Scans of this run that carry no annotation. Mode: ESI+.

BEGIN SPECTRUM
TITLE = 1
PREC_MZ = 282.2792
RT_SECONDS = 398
81.069  7
83.086  8
95.087  10
109.099  7
118.920  8
121.028  8
136.108  6
178.002  7
179.068  6
184.073  7
194.108  8
213.978  6
249.124  7
264.267  8
265.218  6
265.276  15
273.265  7
282.283  100
END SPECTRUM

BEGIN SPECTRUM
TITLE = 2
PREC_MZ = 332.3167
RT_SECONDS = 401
122.083  17
123.087  5
142.957  5
149.060  5
168.172  5
183.008  5
184.989  5
203.026  6
232.988  7
247.001  6
270.952  5
277.219  11
298.323  8
302.944  5
310.831  4
329.019  7
330.334  5
332.314  100
END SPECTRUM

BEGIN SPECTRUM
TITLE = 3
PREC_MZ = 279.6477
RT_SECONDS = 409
95.084  62
149.028  33
154.935  42
165.068  23
165.181  31
172.951  45
184.074  100
192.961  24
209.158  31
213.971  28
228.980  38
240.101  62
245.239  29
247.127  28
252.001  26
256.145  39
256.979  25
277.162  28
END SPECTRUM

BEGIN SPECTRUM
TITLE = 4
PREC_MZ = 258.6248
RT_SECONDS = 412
99.988  15
105.072  18
109.100  22
118.097  16
136.931  100
139.039  20
140.064  18
149.047  22
154.940  18
171.038  26
172.953  72
184.072  24
184.987  30
190.963  89
210.968  27
228.981  33
241.218  44
246.992  27
END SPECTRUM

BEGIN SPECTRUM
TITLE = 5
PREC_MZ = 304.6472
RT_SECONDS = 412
88.032  38
136.934  100
137.031  32
147.076  62
154.942  65
156.945  32
159.957  70
172.957  100
190.128  33
193.043  45
210.966  42
228.977  73
252.087  35
254.012  41
259.122  80
285.281  44
285.300  36
302.304  35
END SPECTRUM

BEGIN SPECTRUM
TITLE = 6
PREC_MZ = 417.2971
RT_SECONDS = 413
106.051  36
116.016  8
133.066  38
145.061  36
181.155  7
195.044  6
237.220  12
266.250  24
281.137  9
284.209  7
284.267  13
312.212  8
312.254  100
313.257  20
314.257  9
399.284  70
400.291  14
417.301  38
END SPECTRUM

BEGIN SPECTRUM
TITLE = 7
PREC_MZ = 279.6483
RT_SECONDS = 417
104.109  45
118.920  15
124.997  24
136.930  41
138.926  12
139.028  12
167.040  17
172.953  16
176.190  14
180.957  34
184.074  100
198.971  13
210.974  13
216.986  16
228.960  14
228.981  15
241.115  12
272.154  13
END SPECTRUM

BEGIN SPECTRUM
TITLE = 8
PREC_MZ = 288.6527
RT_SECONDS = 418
104.107  34
107.072  20
124.986  20
154.942  24
162.953  43
166.988  20
180.963  23
184.072  100
228.982  60
240.098  44
246.994  25
254.989  24
256.133  31
260.081  24
269.983  20
270.967  22
274.012  25
287.136  31
END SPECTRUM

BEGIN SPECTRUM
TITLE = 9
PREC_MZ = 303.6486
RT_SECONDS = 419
81.069  45
84.959  46
86.096  74
104.109  72
119.088  38
125.001  48
156.982  37
162.933  49
172.952  42
184.080  100
187.039  43
198.967  77
201.090  51
215.149  43
228.974  51
235.091  83
274.109  37
302.131  40
END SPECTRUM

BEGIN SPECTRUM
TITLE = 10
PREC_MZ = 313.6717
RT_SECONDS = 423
105.036  23
135.113  27
162.946  39
184.073  100
185.075  31
198.943  19
207.024  23
240.099  97
247.127  19
251.040  24
277.154  73
283.261  22
286.128  22
286.160  32
288.162  46
290.053  31
296.226  31
302.979  20
END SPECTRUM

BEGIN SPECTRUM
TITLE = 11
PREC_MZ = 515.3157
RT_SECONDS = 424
86.098  14
104.108  24
125.001  9
140.067  18
146.982  65
162.946  10
184.070  10
221.062  5
240.100  16
313.276  45
314.282  19
322.960  6
335.291  5
389.857  5
459.247  32
460.256  10
483.728  6
515.317  100
END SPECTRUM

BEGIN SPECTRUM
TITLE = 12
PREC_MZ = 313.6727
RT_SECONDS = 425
86.062  11
88.039  20
149.060  16
163.021  12
174.991  9
184.077  26
210.092  11
217.975  11
240.100  38
241.042  11
266.276  8
267.169  15
276.886  12
284.136  17
294.163  10
298.312  9
302.904  9
313.675  100
END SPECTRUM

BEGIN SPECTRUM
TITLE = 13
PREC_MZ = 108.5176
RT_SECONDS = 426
87.000  6
98.491  14
98.513  100
99.016  10
END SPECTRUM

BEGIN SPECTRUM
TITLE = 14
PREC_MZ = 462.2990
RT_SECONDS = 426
83.084  7
93.070  9
97.102  6
98.986  7
117.068  6
122.095  6
155.008  10
156.991  6
198.057  11
251.098  7
290.286  15
291.283  7
331.211  11
340.712  8
424.500  6
430.177  7
460.299  7
462.303  100
END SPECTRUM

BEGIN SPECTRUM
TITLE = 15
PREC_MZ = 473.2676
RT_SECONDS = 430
140.069  11
161.133  17
195.002  13
207.965  13
210.972  12
259.116  9
308.950  8
313.274  40
335.192  8
415.214  8
433.233  100
434.233  16
443.262  10
449.194  27
451.763  14
461.975  9
467.214  13
473.271  29
END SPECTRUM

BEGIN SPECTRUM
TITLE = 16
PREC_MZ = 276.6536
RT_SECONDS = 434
81.070  85
86.096  47
104.107  57
109.064  39
123.116  50
130.988  40
136.931  59
137.134  100
149.071  39
149.136  62
151.150  39
167.043  55
180.963  66
184.073  42
221.113  57
228.979  45
256.004  47
268.147  72
END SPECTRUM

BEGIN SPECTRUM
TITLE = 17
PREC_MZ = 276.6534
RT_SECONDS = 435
104.107  83
109.069  47
109.094  66
111.121  59
135.114  86
136.932  52
151.114  53
165.135  48
169.049  71
184.075  100
190.969  55
195.138  67
198.978  53
210.962  50
216.975  47
240.033  69
243.210  55
274.010  52
END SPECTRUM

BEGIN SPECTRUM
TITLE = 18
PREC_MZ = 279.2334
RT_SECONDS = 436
83.084  68
86.096  54
95.086  98
124.997  54
134.104  66
135.115  50
151.111  76
151.142  56
167.044  50
173.134  74
177.133  54
184.078  62
203.036  68
210.973  68
219.168  56
240.098  100
241.005  62
260.084  68
END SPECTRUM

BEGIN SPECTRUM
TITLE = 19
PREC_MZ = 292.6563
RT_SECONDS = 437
93.073  39
104.106  100
120.933  39
125.000  42
136.918  39
149.019  47
151.098  39
151.117  38
184.076  65
186.072  33
189.117  61
198.969  55
201.934  36
240.998  38
244.008  39
265.086  48
265.972  45
287.159  41
END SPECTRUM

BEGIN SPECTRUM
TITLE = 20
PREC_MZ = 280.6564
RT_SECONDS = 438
109.103  19
124.997  18
133.100  31
137.131  23
139.150  25
150.045  21
154.937  26
155.986  22
179.026  18
181.969  16
184.078  37
190.964  17
213.127  23
223.173  16
240.102  100
241.103  37
242.285  20
246.993  22
END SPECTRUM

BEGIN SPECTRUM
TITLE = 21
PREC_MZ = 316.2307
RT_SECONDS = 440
81.069  7
83.077  11
87.027  9
123.115  14
147.032  8
172.948  8
184.050  9
212.239  31
225.039  7
229.197  9
237.097  9
237.255  7
270.228  9
277.156  16
298.176  8
300.216  9
314.330  7
316.232  100
END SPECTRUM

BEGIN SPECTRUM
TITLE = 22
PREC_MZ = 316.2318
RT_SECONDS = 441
99.043  13
149.059  61
167.021  13
184.044  12
209.133  13
227.188  10
228.941  11
240.104  12
245.036  11
272.991  12
273.915  10
297.097  13
299.205  25
313.216  14
314.094  17
314.276  12
314.303  13
316.230  100
END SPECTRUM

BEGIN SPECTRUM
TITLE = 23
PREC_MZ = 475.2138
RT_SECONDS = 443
107.085  5
136.934  6
137.050  4
154.879  5
154.944  6
173.026  5
238.029  4
265.253  6
308.299  16
334.993  4
339.291  100
419.171  5
462.296  6
475.212  30
END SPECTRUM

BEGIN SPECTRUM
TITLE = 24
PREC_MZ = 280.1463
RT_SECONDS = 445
81.070  37
107.085  38
125.001  67
136.929  69
151.103  30
154.941  100
172.953  90
180.957  38
184.076  83
190.963  30
210.969  55
216.980  30
228.983  47
237.990  29
240.104  57
260.129  36
263.238  40
272.134  38
END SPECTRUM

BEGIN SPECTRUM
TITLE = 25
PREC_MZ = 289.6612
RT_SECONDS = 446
86.097  26
96.087  22
100.969  20
104.109  34
131.014  22
135.121  24
184.077  30
192.963  19
199.934  20
240.097  100
240.149  24
241.104  30
248.899  20
252.960  20
253.097  26
256.010  35
259.988  22
260.091  23
END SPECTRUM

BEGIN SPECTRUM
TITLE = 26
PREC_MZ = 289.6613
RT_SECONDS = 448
97.103  58
104.104  22
121.100  20
184.074  38
188.924  16
191.046  19
214.948  29
226.942  22
227.950  16
228.980  29
240.101  100
256.004  38
256.954  23
265.258  32
267.043  16
270.970  18
271.087  18
271.979  16
END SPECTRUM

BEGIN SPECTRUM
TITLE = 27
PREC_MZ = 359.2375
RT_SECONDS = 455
85.009  4
101.042  4
116.052  4
130.047  9
145.062  5
151.154  5
178.882  5
198.220  14
201.005  5
239.172  4
256.222  19
257.220  8
306.934  6
339.249  5
342.217  7
343.197  4
357.221  10
359.238  100
END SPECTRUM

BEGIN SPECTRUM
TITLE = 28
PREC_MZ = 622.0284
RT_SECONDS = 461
186.070  3
188.096  3
250.258  4
310.961  4
320.915  3
321.242  13
343.060  5
353.948  3
393.959  4
395.980  3
475.152  3
475.921  4
477.982  5
478.969  4
540.008  5
593.333  3
619.378  4
622.032  100
END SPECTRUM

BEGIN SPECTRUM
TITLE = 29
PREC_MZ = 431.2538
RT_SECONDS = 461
153.027  4
185.105  4
271.126  4
321.109  6
337.203  14
355.209  6
361.216  4
371.213  7
389.815  4
395.192  6
395.278  100
396.278  29
429.186  6
429.242  8
431.255  98
END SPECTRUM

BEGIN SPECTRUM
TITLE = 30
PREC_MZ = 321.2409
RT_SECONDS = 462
137.062  7
158.040  9
167.022  7
172.944  8
184.069  7
184.946  7
189.125  7
210.157  8
239.148  9
246.235  11
268.179  16
273.002  9
281.246  10
284.160  9
294.161  11
297.137  12
319.186  17
321.242  100
END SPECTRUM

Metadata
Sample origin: Mus musculus
Mass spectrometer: Bruker impact HD (Q-TOF)
Preparation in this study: Untargeted LC-MS/MS on a Bruker impact HD Q-TOF of extracts from maternal and fetal tissues, serum, urine, feces and cecal content.
Sample: time: embryonic day 17.5; material: maternal small intestine
Data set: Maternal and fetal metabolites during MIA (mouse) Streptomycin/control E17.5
